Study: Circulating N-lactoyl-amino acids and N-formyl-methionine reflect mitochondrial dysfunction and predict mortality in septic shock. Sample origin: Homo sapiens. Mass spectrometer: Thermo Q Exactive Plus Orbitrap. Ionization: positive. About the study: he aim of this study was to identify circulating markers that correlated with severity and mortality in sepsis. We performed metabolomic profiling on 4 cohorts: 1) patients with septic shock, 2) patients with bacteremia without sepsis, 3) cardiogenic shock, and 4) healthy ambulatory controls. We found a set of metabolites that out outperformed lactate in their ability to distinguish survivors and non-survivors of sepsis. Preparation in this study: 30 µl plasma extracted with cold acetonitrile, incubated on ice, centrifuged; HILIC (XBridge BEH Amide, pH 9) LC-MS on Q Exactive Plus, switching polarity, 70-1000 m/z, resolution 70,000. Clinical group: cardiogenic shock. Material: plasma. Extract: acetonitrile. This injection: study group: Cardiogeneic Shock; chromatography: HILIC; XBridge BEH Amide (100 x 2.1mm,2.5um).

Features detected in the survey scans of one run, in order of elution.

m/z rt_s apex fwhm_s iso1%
276.156 448 1.3e5 12 -
281.048 448 1.1e5 54 -
334.137 448 4.2e4 48 -
254.975 448 4.0e4 50 -
252.972 448 3.6e4 74 -
218.125 449 3.5e4 15 -
214.032 451 8.7e4 66 -
88.076 453 4.7e5 66 -
689.211 453 1.3e5 6 30
234.918 453 1.0e5 56 -
158.129 453 9.7e4 12 -
164.921 453 9.3e4 55 -
684.256 453 8.7e4 6 -
172.108 453 8.1e4 12 -
188.115 453 6.5e4 6 -
184.920 453 6.2e4 56 -
361.020 453 6.0e4 56 -
78.956 453 5.9e4 62 -
70.065 453 5.8e4 15 -
375.224 453 5.7e4 5 -
457.022 453 4.7e4 58 -
155.129 453 3.4e4 10 -
204.148 454 2.9e5 12 -
164.074 454 5.2e4 14 -
244.166 454 4.6e4 14 -
71.060 454 4.5e4 13 -
226.988 455 3.7e4 58 -
203.164 457 5.3e4 12 -
250.892 457 4.5e4 58 -
399.145 458 1.4e5 26 17
132.077 458 4.1e4 14 -
144.928 460 4.1e5 59 -
242.642 460 5.7e4 8 -
202.886 462 4.6e4 54 -
87.046 462 3.7e4 19 -
239.001 467 1.2e5 53 -
242.907 467 6.9e4 36 -
157.170 467 6.1e4 26 -
258.980 467 5.8e4 60 -
231.066 467 3.4e4 56 -
164.930 469 5.2e5 42 -
236.998 469 1.7e5 59 -
186.912 469 1.5e5 51 -
188.139 469 7.9e4 9 -
279.686 469 5.1e4 19 41
132.077 469 4.0e4 5 -
228.146 471 3.7e4 12 -
246.933 471 3.5e4 44 -
300.892 472 4.2e4 24 -
289.151 473 6.3e4 13 -
284.889 475 5.2e4 41 -
221.150 475 5.0e4 9 -
293.171 475 4.7e4 8 -
89.107 475 3.9e4 38 -
239.139 476 4.0e4 10 -
124.938 476 3.7e4 38 -
146.926 476 3.3e4 59 -
142.948 477 7.6e5 42 -
220.925 477 1.8e5 35 -
180.904 477 1.6e5 46 -
204.134 477 6.0e4 9 -
226.904 477 5.2e4 54 -
340.884 477 3.8e4 33 -
278.881 477 3.7e4 67 -
75.055 478 5.3e5 71 -
144.113 478 2.8e5 10 -
190.132 478 2.6e5 9 -
174.124 478 1.7e5 10 -
389.973 478 1.3e5 72 -
70.065 478 1.0e5 6 -
211.117 478 1.0e5 13 -
160.902 478 5.4e4 59 -
172.108 478 4.4e4 10 -
260.172 478 3.9e4 10 -
487.950 478 3.8e4 41 -
126.103 478 3.4e4 17 -
218.150 480 3.9e4 27 -
87.046 480 3.5e4 20 -
233.098 481 3.8e4 10 -
205.155 482 8.0e5 17 10
158.092 482 5.5e5 5 -
141.114 482 6.7e4 14 -
241.064 482 5.2e4 7 -
318.060 482 4.4e4 78 -
173.103 482 4.2e4 29 -
127.098 483 8.0e5 7 -
219.083 483 4.3e5 10 7
179.090 483 6.1e4 11 -
520.121 483 5.8e4 12 -
148.108 483 4.4e4 6 -
129.113 483 4.1e4 6 -
491.168 483 3.4e4 10 -
325.047 483 3.4e4 5 -
213.075 485 1.6e5 15 -
175.132 485 1.4e5 21 -
175.094 485 1.3e5 12 -
295.078 485 7.8e4 11 -
371.212 485 6.2e4 10 -
73.063 485 5.2e4 15 -
542.103 485 4.8e4 12 -
217.053 485 4.0e4 26 -
173.862 486 7.5e4 7 -
275.038 486 6.7e4 21 -
235.057 486 6.7e4 12 -
253.096 486 6.7e4 16 -
131.129 486 4.9e4 18 -
246.181 487 6.1e5 7 11
70.065 487 5.0e5 23 8
112.087 487 1.9e5 16 -
349.230 487 1.9e5 11 12
177.061 487 1.6e5 26 -
145.108 487 1.6e5 9 -
73.076 487 9.2e4 330 -
72.081 487 8.4e4 113 -
176.389 487 7.5e4 9 -
213.121 487 6.0e4 10 -
129.113 487 5.3e4 10 -
146.093 487 5.2e4 15 -
128.101 487 4.9e4 14 -
116.066 487 4.7e4 16 -
171.077 487 3.8e4 7 -
123.594 487 3.4e4 5 -
158.092 488 6.9e5 12 8
80.049 488 3.3e5 27 -
252.134 488 1.8e5 9 -
157.108 488 1.2e5 18 -
85.076 488 9.5e4 17 -
117.102 488 9.4e4 19 -
161.120 488 7.5e4 10 -
365.188 488 6.5e4 11 -
87.079 488 5.5e4 16 -
239.106 488 5.4e4 31 -
154.061 488 5.1e4 128 -
195.121 488 3.8e4 50 -
505.150 488 3.5e4 17 -
175.109 490 3.0e5 15 -
175.043 490 1.4e5 12 -
74.024 490 8.9e4 20 -
98.060 490 8.7e4 40 -
114.103 490 7.7e4 18 -
130.092 490 6.8e4 7 -
134.094 490 6.4e4 32 -
527.251 490 5.0e4 11 -
159.610 490 4.1e4 5 -
131.083 490 3.5e4 11 -
99.092 491 4.6e5 7 -
289.053 491 2.9e5 19 10
207.051 491 2.0e5 16 -
183.110 491 1.9e5 11 -
144.982 491 1.8e5 302 -
145.108 491 8.9e4 7 -
101.107 491 8.2e4 21 -
175.151 491 7.7e4 16 -
205.092 491 7.5e4 11 -
337.182 491 7.3e4 11 -
175.101 491 6.2e4 16 -
485.144 491 5.8e4 20 -
375.138 491 5.7e4 11 -
439.203 491 5.6e4 17 -
175.274 491 4.7e4 18 -
124.039 491 4.6e4 130 -
247.043 491 4.6e4 19 -
87.046 491 4.3e4 24 -
267.062 491 3.7e4 11 -
351.197 491 3.3e4 7 -
102.091 492 9.8e5 10 7
129.102 492 6.4e5 19 6
128.071 492 5.2e5 14 -
118.123 492 3.3e5 101 -
98.096 492 2.8e5 11 -
185.069 492 2.5e5 15 -
359.164 492 2.4e5 12 13
100.112 492 2.3e5 90 -
100.076 492 2.3e5 21 -
175.146 492 1.1e5 6 -
85.065 492 1.1e5 12 -
113.107 492 9.7e4 10 -
112.076 492 9.2e4 17 -
143.118 492 5.9e4 19 -
133.092 492 5.4e4 12 -
142.086 492 5.1e4 15 -
463.161 492 4.7e4 19 -
305.027 492 4.3e4 12 -
303.069 492 4.0e4 10 -
293.218 493 1.3e5 12 -
536.078 493 1.1e5 20 -
162.125 493 1.1e5 12 -
345.148 493 8.5e4 12 -
315.200 493 7.2e4 11 -
177.126 493 7.0e4 9 -
279.203 493 6.9e4 14 -
479.123 493 6.8e4 14 -
477.150 493 6.4e4 15 -
190.157 493 5.4e4 9 -
387.030 493 4.5e4 22 -
345.049 493 4.0e4 9 -
409.012 493 3.7e4 20 -
267.072 493 3.5e4 12 -
148.110 494 2.0e5 19 -
311.035 494 1.7e5 21 -
